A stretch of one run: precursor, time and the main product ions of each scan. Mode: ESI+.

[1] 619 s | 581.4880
{"productMz": [495.7381,496.3496,497.0909,499.2690,500.2101,521.2371,522.2753,523.2847,525.2386,526.3539,545.5705,549.4407,563.4430,564.5176],
 "relInt": [7,6,8,30,9,11,7,8,41,7,40,6,100,13]}

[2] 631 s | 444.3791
{"productMz": [283.3528,303.3661,330.2762,345.4293,351.3455,353.3399,357.3343,359.0937,363.0165,384.4039,387.0667,400.0197,426.4806,427.3967],
 "relInt": [16,16,23,22,15,25,46,19,27,40,25,20,100,53]}

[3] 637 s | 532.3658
{"productMz": [371.2003,447.0675,448.0802,450.1177,450.9658,469.4261,472.1504,473.1450,474.1032,495.5720,496.4609,513.4969,514.5856,515.3767],
 "relInt": [9,22,9,21,20,14,46,14,14,20,20,18,100,90]}

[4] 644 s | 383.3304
{"productMz": [81.1137,157.1693,239.2448,253.2386,257.2651,271.2682,301.1995,309.3350,323.3691,324.3889,325.3265,347.2753,365.3535,366.3876],
 "relInt": [5,7,5,5,4,5,7,4,15,5,9,4,100,7]}

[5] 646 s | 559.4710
{"productMz": [403.4124,411.3761,417.3511,429.4415,447.3647,461.4231,475.4084,499.3776,501.3365,505.4981,523.4486,541.4485,542.4702,559.4755],
 "relInt": [6,5,10,7,6,7,5,6,6,10,42,100,14,64]}

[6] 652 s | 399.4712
{"productMz": [199.0144,255.2199,273.2730,299.1416,300.1833,301.2276,311.2881,312.2533,339.1647,341.2711,353.3184,376.3816,381.3007,382.2887],
 "relInt": [16,5,3,100,6,4,49,3,3,3,9,8,29,6]}

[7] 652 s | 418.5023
{"productMz": [98.9748,167.0142,191.1963,202.0379,357.4406,376.4558,377.4591],
 "relInt": [3,1,1,2,3,100,24]}

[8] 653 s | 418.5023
{"productMz": [357.4318,358.4195,360.4335,376.3631,377.3585,400.3519,401.3068],
 "relInt": [1,100,1,17,4,2,2]}

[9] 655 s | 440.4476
{"productMz": [296.0292,311.3397,335.3164,353.3767,358.2946,359.0872,380.3996,382.2836,398.1704,422.3635,423.4321,431.8950,434.3704,440.4487],
 "relInt": [4,6,10,12,18,12,13,11,8,50,50,5,6,100]}

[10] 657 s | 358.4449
{"productMz": [92.9474,283.2494,334.0132],
 "relInt": [74,100,91]}

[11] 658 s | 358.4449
{"productMz": [145.0928,198.0536,274.0842,276.2260,277.0372,282.7870,286.1018,297.8062,300.1967,313.1562,317.0948,340.2115,341.1918,349.2465],
 "relInt": [12,17,23,15,10,20,10,22,28,23,12,100,52,13]}

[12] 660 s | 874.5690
{"productMz": [575.4182,601.4586,698.8488,707.2231,747.2444,789.4160,790.3464,792.4237,793.3449,814.1805,816.1364,817.2381,838.5820,857.8471],
 "relInt": [24,34,20,21,19,100,24,47,27,20,18,48,18,38]}

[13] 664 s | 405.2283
{"productMz": [195.1559,275.2320,279.2635,285.2831,307.3368,320.1279,321.2100,323.0477,334.4147,347.2718,361.4076,387.3991,388.3580,405.2270],
 "relInt": [12,8,11,11,9,9,14,8,9,12,9,58,16,100]}

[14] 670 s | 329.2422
{"productMz": [137.0941,233.1443,245.1514,247.0188,251.0113,253.0646,255.2362,269.1423,270.0668,271.2098,283.3552,302.2720,311.1826,312.2231],
 "relInt": [9,10,17,12,35,27,20,9,17,13,17,9,100,23]}

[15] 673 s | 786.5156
{"productMz": [128.9535,164.9202,184.0733,265.3267,274.7539,399.3420,405.2290,466.8072,481.2145,603.4626,619.3997,646.4555,701.3981,705.4674],
 "relInt": [8,9,100,2,2,2,2,2,5,2,9,3,9,18]}

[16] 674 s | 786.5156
{"productMz": [184.0371,546.3658,568.3033,647.2133,657.3917,701.3172,702.5281,704.2379,705.3710,726.3361,727.3883,728.5556,729.4589,769.2941],
 "relInt": [63,14,12,7,6,100,32,31,60,15,15,29,23,15]}

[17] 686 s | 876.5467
{"productMz": [577.5933,603.5507,756.5136,791.2383,792.1013,794.4875,795.3660,816.1096,818.3582,819.2630,845.0330,858.4037,859.7428,876.5435],
 "relInt": [63,29,42,100,16,46,42,30,27,34,24,18,25,56]}

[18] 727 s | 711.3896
{"productMz": [385.3383,454.3672,455.3902,457.4954,613.5789,625.5413,626.4485,627.3118,629.2620,651.4856,653.2715,667.3098,679.4933,693.4545],
 "relInt": [4,9,3,3,3,25,100,4,11,11,67,4,3,8]}

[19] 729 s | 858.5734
{"productMz": [699.5892,773.2672,774.1550,775.9280,776.6899,777.5611,798.4365,799.7200,800.5333,814.5972,826.7720,840.6718,841.6428,844.0744],
 "relInt": [12,100,14,23,39,36,46,14,20,17,21,15,24,13]}

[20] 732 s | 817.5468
{"productMz": [203.1401,219.1416,574.6420,576.2128,631.0053,632.2546,633.4272,687.6075,688.3564,732.3517,735.3887,757.4836,759.3790,799.4199],
 "relInt": [1,9,2,81,4,100,1,3,17,2,2,1,1,1]}

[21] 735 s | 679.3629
{"productMz": [591.5581,594.1236,595.0419,597.1909,618.5103,619.3644,620.3018,621.4938,622.2913,623.4049,637.2183,647.6122,661.3777,662.4125],
 "relInt": [16,25,26,98,23,100,69,94,14,17,14,27,76,83]}

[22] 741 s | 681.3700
{"productMz": [219.2087,585.3565,596.1739,599.2083,607.4213,617.4753,618.5025,621.3870,622.3957,623.4699,625.3555,645.3848,662.9667,663.8176],
 "relInt": [10,11,37,63,54,11,21,56,100,81,10,13,18,35]}

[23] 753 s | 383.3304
{"productMz": [145.0653,157.1102,163.1960,199.2403,201.2485,243.2149,247.3065,253.1857,295.1623,301.0837,323.3347,355.3883,365.3417,366.4315],
 "relInt": [9,17,8,6,6,6,14,6,6,14,13,6,100,10]}

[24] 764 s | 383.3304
{"productMz": [135.1749,157.0396,159.1645,175.1533,189.1581,243.2963,247.2073,271.3285,298.8245,300.9327,323.1923,324.3469,365.2993,366.3736],
 "relInt": [5,18,5,8,6,8,15,9,6,6,15,5,100,9]}

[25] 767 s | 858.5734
{"productMz": [338.0681,598.7650,640.3564,685.1494,772.8197,773.4460,774.3998,776.4464,777.4493,797.6046,798.7602,800.1194,801.2009,840.4965],
 "relInt": [14,13,14,13,24,54,20,46,100,14,35,18,14,44]}

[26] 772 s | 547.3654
{"productMz": [462.8552,465.0489,487.1631,488.0399,488.9981,489.9449,497.4603,502.9399,511.4721,515.4968,519.6189,528.4628,529.5447,530.5657],
 "relInt": [21,10,14,8,22,12,11,17,17,10,7,39,100,19]}

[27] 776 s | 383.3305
{"productMz": [109.0103,135.0907,157.0379,163.1172,213.1647,243.1282,247.1724,253.2135,271.0949,295.0776,301.0851,323.1007,325.1856,365.2498],
 "relInt": [8,10,20,11,15,8,15,13,17,10,14,13,9,100]}

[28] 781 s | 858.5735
{"productMz": [128.9536,132.0265,184.0731,240.1954,268.9554,317.6871,335.0468,503.1588,549.6559,579.7593,596.7272,738.5381,831.4634,838.7808],
 "relInt": [88,23,100,23,35,24,24,28,28,25,24,35,23,30]}

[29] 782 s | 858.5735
{"productMz": [521.2484,522.2778,738.5257,772.5042,773.2781,774.3542,776.1862,777.2573,798.4600,799.5004,800.4783,827.9537,840.5279,841.3847],
 "relInt": [36,29,33,42,87,42,59,66,64,31,42,53,100,43]}

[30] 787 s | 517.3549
{"productMz": [277.0995,387.4263,432.2022,432.9989,435.8750,449.2379,457.2713,459.1589,467.3637,481.4504,485.3777,489.3203,499.3346,500.1100],
 "relInt": [3,4,12,9,6,6,8,22,8,10,5,6,100,7]}

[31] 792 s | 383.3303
{"productMz": [157.1109,239.2422,247.2873,253.2073,257.2799,271.1656,299.1172,301.2074,309.2565,323.2113,324.1718,325.2442,365.2576,366.2878],
 "relInt": [9,9,13,7,11,8,6,13,9,17,7,7,100,7]}

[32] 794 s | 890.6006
{"productMz": [803.2810,805.3312,806.1652,808.5051,809.3819,830.2955,831.2570,832.5534,833.5017,834.3958,847.1835,860.7587,872.0487,872.9413],
 "relInt": [20,87,21,100,40,40,22,75,20,14,23,14,22,16]}

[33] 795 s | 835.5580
{"productMz": [219.0986,308.0887,364.0862,510.1793,526.1693,582.3698,688.4398,744.5367,750.4285,753.3835,775.3276,776.5357,777.4033,817.5849],
 "relInt": [23,17,61,22,100,63,52,19,18,21,16,34,18,28]}

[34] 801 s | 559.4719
{"productMz": [291.1894,305.2541,319.2520,333.3371,375.2722,403.4143,417.3946,447.2984,461.4109,475.2563,489.3936,523.4518,541.4108,542.4824],
 "relInt": [7,10,8,8,7,12,10,6,8,11,14,33,100,25]}

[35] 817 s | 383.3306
{"productMz": [149.1817,157.1614,163.2000,171.2041,175.2260,239.1567,243.3038,253.2678,257.2454,301.2413,323.2253,325.2125,355.3904,365.3562],
 "relInt": [7,10,16,8,7,11,7,12,10,7,9,11,10,100]}

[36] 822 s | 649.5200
{"productMz": [125.0000,184.0734,185.0771,186.0779],
 "relInt": [1,100,31,15]}

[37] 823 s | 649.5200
{"productMz": [184.0145,185.0210,186.0580,531.4112,565.2150,567.1359,589.4932,591.3968,593.5454,605.5190,612.9877,619.2969,631.5433,632.4656],
 "relInt": [100,29,19,1,2,2,3,2,1,2,2,1,16,2]}

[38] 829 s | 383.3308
{"productMz": [145.0645,163.1820,219.2553,243.1104,247.1932,271.1493,281.1057,301.0530,323.0867,325.0840,339.0157,341.2032,365.2461,366.2407],
 "relInt": [6,7,7,6,7,10,7,7,8,8,7,10,100,16]}

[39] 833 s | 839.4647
{"productMz": [268.9188,286.9191,407.1451,547.2074,569.1649,575.5698,597.5165,613.2645,720.6010,821.4727,839.4665],
 "relInt": [2,100,2,1,6,1,1,1,4,3,26]}

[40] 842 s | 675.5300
{"productMz": [124.9997,184.0733,185.0770,186.0777],
 "relInt": [3,100,29,13]}

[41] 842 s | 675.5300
{"productMz": [184.0602,185.0632,186.0885,338.3539,657.5075],
 "relInt": [100,38,16,10,17]}

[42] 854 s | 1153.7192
{"productMz": [360.4111,490.4410,1063.8687,1068.4592,1069.2128,1071.5088,1072.4480,1095.6506,1096.4341,1098.8472,1110.3218,1133.5164,1136.0574,1145.1456],
 "relInt": [34,37,42,100,71,63,31,41,46,55,38,38,71,37]}

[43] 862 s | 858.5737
{"productMz": [599.5182,673.2285,713.7897,772.9172,773.5441,776.3997,777.3664,798.7133,799.5892,800.5295,801.4836,840.5538,841.7151,858.5701],
 "relInt": [19,33,37,20,38,18,39,61,29,33,21,43,26,100]}

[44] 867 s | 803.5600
{"productMz": [203.1357,204.1017,205.0994,219.1839,220.1584,221.1787,561.4078,562.3074,674.2205,721.5598,729.8452,730.4904,785.2974,786.4132],
 "relInt": [7,5,2,100,77,19,2,3,2,2,3,9,7,49]}

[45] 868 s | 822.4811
{"productMz": [386.0053,548.2223,560.1251,604.3764,737.1143,737.9681,740.7651,762.5057,763.5508,765.0671,766.4062],
 "relInt": [3,9,1,56,5,2,1,3,10,3,100]}

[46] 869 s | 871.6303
{"productMz": [219.2485,450.1645,547.6497,609.2666,731.5806,785.9724,786.8488,789.0507,790.1071,812.8111,813.6418,827.2026,829.5642,853.8102],
 "relInt": [95,15,19,15,18,28,100,39,16,22,26,26,27,23]}

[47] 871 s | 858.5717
{"productMz": [640.3396,673.6995,773.1194,773.7245,774.3981,776.3146,777.1924,798.6588,799.6072,800.7989,814.2209,822.4824,840.6815,858.5593],
 "relInt": [30,30,33,92,30,30,25,43,37,52,28,23,54,100]}

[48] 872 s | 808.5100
{"productMz": [152.0067,219.1744,220.1779,241.1564,242.1599,370.1739,371.1771,372.1797,588.3403,589.3441,590.3464,808.5142],
 "relInt": [19,11,6,11,5,42,32,4,13,32,9,100]}

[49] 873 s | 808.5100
{"productMz": [241.1215,242.1097,370.1273,371.1412,372.1784,588.3354,589.3413,590.3359,591.4067,623.5733,723.0521,726.4607,749.5496,808.5076],
 "relInt": [11,5,47,43,8,40,100,34,3,9,2,3,6,55]}

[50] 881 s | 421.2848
{"productMz": [308.0751,309.1150,310.0262,321.0695,322.1404,334.3336,335.9822,337.0064,338.9734,350.1337,351.1943,377.2337,403.2787,404.2894],
 "relInt": [36,100,8,13,15,7,11,9,15,97,32,9,52,7]}

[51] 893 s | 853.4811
{"productMz": [268.9128,286.8909,304.9372,435.1475,597.2933,599.2615,611.4880,683.5319,691.5692,766.3933,768.4235,770.9515,793.3493,835.5161],
 "relInt": [2,100,1,1,5,1,1,3,2,1,11,2,1,4]}

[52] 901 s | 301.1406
{"productMz": [159.9450,187.1003,213.1297,218.9758,229.7504,240.2430,242.1733,243.2107,255.1306,259.0673,268.2996,283.1065,284.1829,301.1375],
 "relInt": [13,19,13,25,22,42,33,26,15,12,18,94,55,100]}

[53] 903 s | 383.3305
{"productMz": [149.0664,157.0331,163.1373,175.1685,229.1926,247.2010,253.1832,271.1754,301.1761,309.2222,323.1529,325.1588,365.2310,366.3604],
 "relInt": [7,13,9,7,8,10,8,6,6,7,23,13,100,10]}

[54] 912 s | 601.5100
{"productMz": [203.1788,204.1707,269.2315,270.2697,271.2508,313.2524,314.2504,315.2444,344.2722,368.2959,543.3387,583.5785,584.5171,593.1764],
 "relInt": [4,2,5,6,3,60,100,67,2,2,2,5,3,2]}

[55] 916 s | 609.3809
{"productMz": [419.2470,463.2928,471.3474,475.1581,524.6047,531.6134,549.2367,550.8175,551.5488,553.3264,586.1844,590.7256,591.5467,592.4459],
 "relInt": [31,19,28,84,18,23,35,44,50,57,18,61,100,53]}

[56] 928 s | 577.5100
{"productMz": [135.1226,137.1281,239.1841,240.1422,263.2130,264.1631,265.2391,319.2282,320.3182,321.3200,502.4411,559.3443,560.5108,569.0765],
 "relInt": [13,14,31,22,32,44,29,32,48,19,17,100,31,16]}

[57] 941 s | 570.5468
{"productMz": [121.0374,123.0914,135.0785,137.0750,149.0503,151.1207,158.1760,207.2112,225.1683,254.2800,271.3139,272.2851,496.4907,514.6629],
 "relInt": [3,4,9,4,4,4,3,4,43,23,4,100,13,3]}

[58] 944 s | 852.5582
{"productMz": [202.9985,264.9300,282.9328,283.8981,570.4825,581.2360,592.5207,610.4689,792.4982],
 "relInt": [1,3,100,1,37,1,35,8,2]}

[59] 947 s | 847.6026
{"productMz": [283.0359,605.1147,731.5083,760.5938,762.5228,765.9472,776.7684,787.5352,788.5854,789.6984,792.8434,811.7183,829.8898,830.7361],
 "relInt": [24,13,13,22,13,19,16,30,100,24,16,13,33,17]}

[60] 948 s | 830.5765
{"productMz": [184.0084,645.4432,674.5745,684.5965,685.5632,730.5214,743.4758,745.4232,748.5609,767.4774,771.4323,784.6766,812.7284,813.6362],
 "relInt": [37,100,14,16,73,18,52,32,18,12,12,33,23,23]}

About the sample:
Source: Homo sapiens
Instrument: LTQ Velos ETD
Clinical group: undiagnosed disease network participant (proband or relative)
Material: blood plasma
Method: LC-MS/MS lipidomics positive mode
Dataset: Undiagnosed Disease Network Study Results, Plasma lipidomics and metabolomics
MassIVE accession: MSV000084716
